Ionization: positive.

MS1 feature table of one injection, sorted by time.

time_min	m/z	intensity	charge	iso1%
6.85	1077.476	2.0e0	-	-
6.86	176.971	8.8e0	-	-
6.86	236.929	8.1e0	-	-
6.87	137.953	4.1e0	-	-
6.87	114.077	3.0e0	-	-
6.87	260.866	3.0e0	-	-
6.90	258.888	1.1e1	-	-
6.90	126.967	6.1e0	-	-
6.91	110.019	2.6e1	-	-
6.91	169.979	1.7e1	-	-
6.91	114.971	1.0e1	-	-
6.91	140.953	6.1e0	-	-
6.91	144.991	5.2e0	-	-
6.91	632.199	3.0e0	-	-
6.92	131.963	4.3e0	-	-
6.93	149.951	8.1e0	-	-
6.93	231.052	4.1e0	-	-
6.94	113.017	9.9e0	-	-
6.95	112.518	8.1e0	-	-
6.97	142.972	6.1e0	-	-
6.98	100.512	1.6e1	-	-
6.99	171.989	2.2e1	-	-
6.99	159.964	1.8e1	-	-
6.99	557.171	1.6e1	-	-
7.00	111.986	2.0e1	-	-
7.00	600.300	7.1e0	-	-
7.00	139.023	3.0e0	-	-
7.01	497.149	3.3e1	-	-
7.01	102.008	6.1e0	-	-
7.01	109.020	3.0e0	-	-
7.02	169.985	1.7e1	-	-
7.02	130.007	1.1e1	-	-
7.04	127.972	7.1e0	-	-
7.04	137.987	4.9e0	-	-
7.05	430.000	1.1e1	-	-
7.06	100.508	1.5e1	-	-
7.06	158.012	1.4e1	-	-
7.06	112.523	5.1e0	-	-
7.06	138.976	4.1e0	-	-
7.06	160.970	3.0e0	-	-
